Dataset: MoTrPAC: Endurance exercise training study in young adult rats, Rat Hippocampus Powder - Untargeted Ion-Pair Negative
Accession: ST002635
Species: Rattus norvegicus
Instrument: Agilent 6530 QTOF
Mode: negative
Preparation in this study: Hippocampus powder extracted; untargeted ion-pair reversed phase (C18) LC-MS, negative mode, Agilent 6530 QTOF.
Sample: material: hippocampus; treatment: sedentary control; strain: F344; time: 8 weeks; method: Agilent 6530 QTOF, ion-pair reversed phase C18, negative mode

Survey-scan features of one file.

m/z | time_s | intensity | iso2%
556.982 | 845 | 9.7e2 | -
471.264 | 846 | 3.8e3 | -
1167.057 | 846 | 1.8e3 | -
1155.056 | 846 | 1.7e3 | 110
1093.047 | 846 | 1.7e3 | -
1053.046 | 846 | 1.6e3 | -
1087.043 | 846 | 1.5e3 | -
544.281 | 846 | 1.5e3 | -
1075.047 | 846 | 1.4e3 | -
1085.045 | 846 | 1.4e3 | -
1091.056 | 846 | 1.4e3 | -
991.042 | 846 | 1.4e3 | -
1067.051 | 846 | 1.4e3 | -
494.329 | 846 | 1.3e3 | -
1162.071 | 846 | 1.2e3 | -
1196.080 | 846 | 1.1e3 | -
1013.034 | 846 | 9.8e2 | -
848.070 | 846 | 9.7e2 | -
1171.065 | 847 | 1.9e3 | -
1195.059 | 847 | 1.7e3 | -
1125.050 | 847 | 1.7e3 | -
1130.062 | 847 | 1.6e3 | -
1039.044 | 847 | 1.5e3 | -
961.044 | 847 | 1.5e3 | -
1111.053 | 847 | 1.3e3 | -
1158.078 | 847 | 1.3e3 | -
1106.054 | 847 | 1.2e3 | -
1102.064 | 847 | 1.1e3 | -
1001.041 | 847 | 1.1e3 | -
995.037 | 847 | 1.1e3 | -
1060.058 | 847 | 1.1e3 | -
1011.035 | 847 | 1.0e3 | -
957.028 | 847 | 1.0e3 | -
1012.053 | 847 | 9.9e2 | -
1000.066 | 847 | 9.7e2 | -
1110.063 | 847 | 9.5e2 | -
498.296 | 847 | 9.5e2 | -
1143.045 | 848 | 1.8e3 | 104
468.284 | 848 | 1.7e3 | -
1121.054 | 848 | 1.6e3 | -
1037.039 | 848 | 1.6e3 | -
1032.047 | 848 | 1.3e3 | -
935.045 | 848 | 9.5e2 | -
948.069 | 848 | 9.5e2 | -
1109.042 | 849 | 1.9e3 | -
112.985 | 849 | 1.8e3 | -
1150.048 | 849 | 1.4e3 | -
1058.036 | 849 | 1.4e3 | -
1061.028 | 849 | 1.4e3 | -
1137.024 | 850 | 1.8e3 | -
1113.026 | 850 | 1.8e3 | -
1063.015 | 850 | 1.7e3 | -
1105.020 | 850 | 1.7e3 | -
1140.025 | 850 | 1.4e3 | -
1084.046 | 850 | 1.4e3 | -
988.033 | 850 | 1.1e3 | -
1038.008 | 851 | 2.3e3 | -
1141.019 | 851 | 1.9e3 | -
1081.016 | 851 | 1.8e3 | -
316.914 | 851 | 1.8e3 | -
960.026 | 851 | 1.6e3 | -
1043.036 | 851 | 1.6e3 | -
1035.019 | 851 | 1.5e3 | -
1115.041 | 851 | 1.4e3 | -
1009.007 | 851 | 1.3e3 | -
987.005 | 851 | 1.1e3 | -
923.008 | 851 | 9.9e2 | -
401.889 | 852 | 3.3e3 | -
1145.023 | 852 | 2.1e3 | -
1187.029 | 852 | 2.1e3 | -
1189.024 | 852 | 2.1e3 | -
1055.012 | 852 | 1.7e3 | -
1095.017 | 852 | 1.4e3 | -
994.038 | 852 | 1.3e3 | -
1007.021 | 852 | 1.3e3 | -
993.011 | 852 | 1.3e3 | -
546.253 | 852 | 1.3e3 | -
971.013 | 852 | 1.2e3 | -
528.461 | 852 | 1.1e3 | -
391.280 | 853 | 2.1e3 | -
1093.011 | 853 | 2.0e3 | -
1117.028 | 853 | 1.8e3 | -
1107.022 | 853 | 1.8e3 | -
1089.013 | 853 | 1.8e3 | -
1023.011 | 853 | 1.8e3 | -
1057.012 | 853 | 1.7e3 | -
1154.034 | 853 | 1.6e3 | -
1069.018 | 853 | 1.5e3 | -
1025.017 | 853 | 1.3e3 | -
1050.033 | 853 | 1.3e3 | -
1003.005 | 853 | 1.2e3 | -
952.023 | 853 | 1.1e3 | -
975.015 | 853 | 1.1e3 | -
551.020 | 853 | 9.7e2 | -
826.767 | 854 | 4.1e3 | -
1138.030 | 854 | 1.9e3 | -
739.378 | 854 | 1.8e3 | -
1101.017 | 854 | 1.6e3 | -
1166.032 | 854 | 1.6e3 | -
1010.020 | 854 | 1.6e3 | 88
1061.014 | 854 | 1.6e3 | -
469.019 | 854 | 1.5e3 | -
1049.007 | 854 | 1.5e3 | -
1026.089 | 854 | 1.3e3 | -
997.012 | 854 | 1.3e3 | -
518.255 | 854 | 1.2e3 | -
922.026 | 854 | 1.1e3 | -
415.341 | 854 | 1.0e3 | -
225.181 | 854 | 9.8e2 | -
571.840 | 855 | 3.3e3 | -
486.864 | 855 | 2.4e3 | -
1147.020 | 855 | 2.3e3 | -
1111.032 | 855 | 2.1e3 | -
1179.019 | 855 | 2.0e3 | -
1157.017 | 855 | 2.0e3 | -
717.396 | 855 | 2.0e3 | -
1091.007 | 855 | 1.7e3 | -
1047.008 | 855 | 1.7e3 | -
1048.032 | 855 | 1.6e3 | -
1059.014 | 855 | 1.6e3 | -
1027.015 | 855 | 1.5e3 | -
1070.034 | 855 | 1.4e3 | -
1021.020 | 855 | 1.3e3 | -
856.140 | 855 | 1.1e3 | -
909.326 | 855 | 1.0e3 | -
912.010 | 855 | 9.7e2 | -
467.277 | 856 | 3.5e3 | -
1196.031 | 856 | 2.3e3 | -
1181.021 | 856 | 2.3e3 | -
1163.028 | 856 | 2.0e3 | -
1168.033 | 856 | 1.8e3 | -
1017.014 | 856 | 1.6e3 | 75
966.012 | 856 | 1.6e3 | -
963.011 | 856 | 1.5e3 | -
1088.045 | 856 | 1.4e3 | -
1001.005 | 856 | 1.3e3 | -
986.025 | 856 | 1.3e3 | -
1026.057 | 856 | 1.3e3 | -
603.359 | 856 | 1.2e3 | -
640.386 | 856 | 1.2e3 | -
977.008 | 856 | 1.2e3 | -
999.011 | 856 | 1.1e3 | -
513.977 | 856 | 1.1e3 | -
939.006 | 856 | 1.0e3 | -
1081.693 | 857 | 4.2e3 | -
472.250 | 857 | 2.4e3 | -
1102.026 | 857 | 2.3e3 | -
1193.027 | 857 | 2.3e3 | -
598.331 | 857 | 2.2e3 | -
1143.024 | 857 | 2.1e3 | -
434.277 | 857 | 2.0e3 | -
1154.038 | 857 | 2.0e3 | -
1068.035 | 857 | 1.9e3 | -
1183.033 | 857 | 1.8e3 | -
868.043 | 857 | 1.8e3 | -
1187.015 | 857 | 1.8e3 | -
1004.018 | 857 | 1.8e3 | -
1136.036 | 857 | 1.8e3 | -
1029.008 | 857 | 1.8e3 | -
1159.022 | 857 | 1.7e3 | -
990.017 | 857 | 1.7e3 | -
1180.048 | 857 | 1.7e3 | -
1067.018 | 857 | 1.6e3 | -
1031.009 | 857 | 1.5e3 | -
1037.014 | 857 | 1.5e3 | -
1002.015 | 857 | 1.5e3 | -
1078.034 | 857 | 1.4e3 | -
1054.038 | 857 | 1.3e3 | -
937.013 | 857 | 1.2e3 | -
973.008 | 857 | 1.2e3 | -
919.008 | 857 | 1.2e3 | -
917.002 | 857 | 1.1e3 | -
1166.667 | 858 | 3.7e3 | -
953.018 | 858 | 2.4e3 | -
1120.029 | 858 | 2.2e3 | 95
1175.017 | 858 | 2.2e3 | -
1080.029 | 858 | 2.1e3 | -
1123.009 | 858 | 2.1e3 | 87
1050.018 | 858 | 2.0e3 | 94
1140.036 | 858 | 1.8e3 | -
1108.033 | 858 | 1.7e3 | -
1083.016 | 858 | 1.7e3 | -
1028.021 | 858 | 1.6e3 | -
1046.023 | 858 | 1.5e3 | -
1044.026 | 858 | 1.4e3 | -
969.013 | 858 | 1.3e3 | -
999.025 | 858 | 1.2e3 | -
942.030 | 858 | 1.2e3 | -
1124.177 | 858 | 1.0e3 | -
741.791 | 859 | 4.3e3 | -
468.275 | 859 | 2.8e3 | -
1190.043 | 859 | 2.2e3 | -
1097.019 | 859 | 2.2e3 | -
1133.022 | 859 | 2.0e3 | -
1034.014 | 859 | 2.0e3 | -
1177.021 | 859 | 1.9e3 | -
1166.045 | 859 | 1.9e3 | -
1150.034 | 859 | 1.9e3 | -
1112.041 | 859 | 1.9e3 | -
1173.035 | 859 | 1.9e3 | -
